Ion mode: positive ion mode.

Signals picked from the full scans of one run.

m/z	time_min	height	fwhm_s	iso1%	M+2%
620.052	4.18	1.7e1	4	-	-
639.187	4.19	3.0e1	3	-	-
627.163	4.19	2.0e1	4	-	-
375.125	4.20	6.2e1	2	-	-
700.365	4.20	5.3e1	5	-	-
666.086	4.20	1.6e1	3	-	-
577.157	4.21	2.3e1	4	-	-
757.212	4.22	3.5e1	6	-	-
177.052	4.22	1.8e1	5	-	-
111.022	4.23	1.9e1	5	-	-
978.147	4.24	6.5e1	3	-	-
466.119	4.24	5.3e1	3	-	-
562.033	4.24	3.5e1	3	-	-
486.097	4.24	2.7e1	3	-	-
427.092	4.24	2.7e1	3	-	-
461.108	4.25	5.0e1	4	-	-
237.185	4.25	8.0e1	3	-	-
235.025	4.26	1.6e1	4	-	-
1079.246	4.27	2.3e1	4	-	-
1245.218	4.28	6.0e1	3	-	-
261.058	4.29	7.3e1	4	-	-
1836.385	4.29	5.6e1	3	148	70
1198.221	4.29	2.3e1	4	-	-
651.084	4.30	5.4e1	4	-	-
318.067	4.30	2.1e1	2	-	-
633.112	4.31	5.3e1	5	-	-
449.103	4.32	6.4e1	7	20	-
435.217	4.32	2.5e1	6	28	-
535.137	4.35	7.5e1	2	-	-
186.957	4.35	1.9e1	4	-	-
743.204	4.36	1.9e1	3	-	-
581.152	4.36	4.1e1	5	-	-
608.945	4.36	3.0e1	3	146	-
141.961	4.36	3.0e1	4	-	-
236.184	4.36	2.3e1	3	-	-
423.158	4.37	4.2e1	2	-	-
621.204	4.38	6.8e1	3	-	-
426.019	4.39	5.8e1	2	-	-
567.155	4.39	5.0e1	3	-	-
408.011	4.39	2.9e1	2	-	-
761.193	4.40	3.8e1	3	-	-
755.179	4.40	3.0e1	2	-	-
365.138	4.40	2.4e1	3	-	-
202.090	4.40	2.4e1	4	-	-
540.183	4.41	6.9e1	2	-	-
772.207	4.41	4.5e1	4	43	-
207.141	4.41	3.3e1	3	-	-
373.239	4.41	3.0e1	3	-	-
649.134	4.41	2.3e1	4	-	-
1303.252	4.42	7.7e1	3	-	-
809.191	4.42	4.9e1	3	-	-
1272.316	4.42	3.9e1	3	-	-
720.088	4.42	1.9e1	3	-	-
648.165	4.43	6.1e1	4	-	-
624.167	4.43	4.4e1	3	-	-
1305.250	4.43	2.7e1	2	-	-
155.033	4.44	3.4e1	7	-	-
840.112	4.44	2.2e1	4	-	-
579.167	4.45	6.1e1	6	-	-
804.075	4.45	2.1e1	4	-	-
248.975	4.45	1.7e1	3	-	-
607.224	4.46	3.2e1	3	-	-
804.734	4.46	1.7e1	5	-	-
611.153	4.47	4.1e1	14	-	-
804.422	4.47	2.5e1	3	84	-
591.203	4.48	4.6e1	3	-	-
346.225	4.48	3.4e1	4	-	-
209.079	4.48	2.6e1	4	-	-
578.148	4.48	2.2e1	8	-	-
617.131	4.50	1.7e1	4	-	-
772.204	4.51	2.2e1	3	-	-
127.040	4.51	1.8e1	9	-	-
773.203	4.51	1.8e1	3	-	-
494.199	4.52	7.8e1	3	-	-
801.216	4.52	6.7e1	2	53	-
566.142	4.52	2.8e1	6	-	-
514.898	4.52	2.7e1	3	130	-
177.055	4.52	1.7e1	8	-	-
403.146	4.52	5.4e1	4	-	-
336.187	4.53	7.6e1	3	-	-
851.248	4.53	4.3e1	4	43	-
597.163	4.53	3.9e1	7	-	-
201.124	4.54	2.1e1	3	-	-
603.787	4.54	1.9e1	3	-	-
186.958	4.55	2.3e1	9	-	-
235.177	4.55	1.8e1	5	-	-
919.125	4.56	3.6e1	3	-	-
569.307	4.56	3.0e1	2	-	-
456.103	4.56	2.7e1	4	-	-
638.192	4.56	1.7e1	5	-	-
532.028	4.57	3.4e1	2	-	-
515.148	4.57	2.7e1	4	-	-
394.193	4.57	5.2e1	4	-	-
496.208	4.57	3.3e1	5	-	-
386.107	4.57	3.0e1	3	-	-
186.955	4.58	2.1e1	4	-	-
141.958	4.59	3.4e1	19	-	-
787.195	4.60	5.3e1	7	-	-
113.963	4.60	4.7e1	26	-	-
316.219	4.60	2.5e1	3	-	-
342.228	4.60	2.5e1	3	-	-
112.014	4.60	2.0e1	6	-	-
461.763	4.61	5.7e1	3	-	-
596.168	4.63	6.0e1	7	-	-
356.223	4.63	4.1e1	4	-	-
363.138	4.63	4.7e1	3	-	-
481.218	4.63	2.8e1	4	-	-
141.960	4.63	2.6e1	8	-	-
488.290	4.63	1.8e1	3	-	-
233.079	4.64	7.7e1	3	-	-
647.303	4.64	2.0e1	3	-	-
359.135	4.65	5.1e1	3	-	-
505.197	4.66	6.2e1	3	-	-
137.059	4.66	4.7e1	3	-	-
788.202	4.67	2.9e1	4	-	-
207.136	4.67	1.9e1	3	-	-
165.053	4.68	2.1e1	3	-	-
332.195	4.69	6.5e1	4	-	-
608.377	4.69	2.2e1	3	-	-
932.217	4.70	4.5e1	2	-	-
547.041	4.70	4.1e1	2	-	-
501.045	4.71	5.4e1	4	-	-
1409.263	4.71	3.7e1	2	-	-
541.060	4.71	2.5e1	3	-	-
445.104	4.72	7.8e1	3	-	-
466.110	4.72	3.3e1	3	-	-
451.130	4.73	3.4e1	5	-	-
735.898	4.74	2.8e1	3	-	-
736.381	4.74	2.6e1	4	-	-
866.949	4.75	2.2e1	3	-	-
698.718	4.76	2.0e1	3	-	-
479.113	4.77	6.5e1	3	-	-
177.053	4.79	4.9e1	4	-	-
128.951	4.79	3.9e1	9	-	-
771.213	4.79	2.5e1	3	-	-
355.118	4.79	2.0e1	4	-	-
787.225	4.80	2.2e1	5	-	-
503.183	4.81	1.7e1	3	-	-
565.152	4.82	3.2e1	7	-	-
758.015	4.83	3.6e1	2	121	-
394.197	4.83	2.6e1	2	-	-
761.376	4.83	1.8e1	3	-	-
480.147	4.85	7.5e1	3	-	-
854.125	4.85	2.7e1	3	-	-
763.170	4.85	3.9e1	4	-	-
441.112	4.85	3.6e1	3	-	-
1297.352	4.85	1.7e1	3	-	-
515.108	4.86	6.0e1	3	-	-
993.244	4.86	4.1e1	4	-	-
1009.200	4.86	1.9e1	4	-	-
334.084	4.87	6.4e1	3	-	-
492.119	4.87	4.4e1	5	-	-
987.248	4.87	3.5e1	3	-	-
1511.393	4.87	2.7e1	2	-	-
1008.220	4.87	2.6e1	2	-	-
1478.378	4.87	2.1e1	3	48	-
875.395	4.87	1.7e1	4	-	-
1266.344	4.88	8.0e1	3	-	-
1755.450	4.88	7.2e1	2	103	-
1541.398	4.88	5.3e1	3	98	-
1301.261	4.88	3.3e1	5	-	-
1269.322	4.88	2.5e1	3	-	-
525.122	4.88	2.2e1	4	-	-
413.058	4.89	2.3e1	4	-	-
797.659	4.89	2.1e1	3	-	-
775.203	4.90	6.8e1	5	-	-
770.187	4.90	4.1e1	3	-	-
1594.318	4.90	3.0e1	3	-	-
625.174	4.91	3.5e1	4	-	-
947.298	4.91	2.6e1	3	-	-
546.042	4.91	2.2e1	7	-	-
663.807	4.91	2.2e1	2	-	-
327.156	4.92	4.8e1	2	-	-
509.127	4.92	3.9e1	4	-	-
565.146	4.93	2.2e1	5	-	-
389.144	4.95	3.1e1	3	-	-
1442.328	4.95	2.4e1	2	-	-
207.065	4.95	2.1e1	4	-	-
722.169	4.96	2.6e1	3	-	-
733.169	4.96	3.3e1	3	-	-
410.031	4.96	2.0e1	2	-	-
495.128	4.97	7.6e1	3	-	-
567.171	4.97	6.4e1	4	-	-
130.967	4.97	4.6e1	9	-	-
447.127	4.97	2.7e1	9	-	-
186.954	5.00	2.7e1	10	-	-
141.960	5.03	2.7e1	4	-	-
193.084	5.03	2.0e1	5	-	-
578.287	5.03	1.7e1	4	-	-
177.052	5.04	5.1e1	4	-	-
661.159	5.04	3.1e1	4	-	-
364.218	5.05	5.3e1	4	-	-
545.194	5.05	4.4e1	3	-	-
451.143	5.05	2.4e1	4	-	-
540.241	5.05	2.3e1	4	-	-
186.960	5.06	2.8e1	4	-	-
565.143	5.06	1.9e1	7	-	-
937.249	5.07	4.1e1	4	-	-
677.288	5.07	3.5e1	5	-	-
907.252	5.07	2.9e1	3	-	-
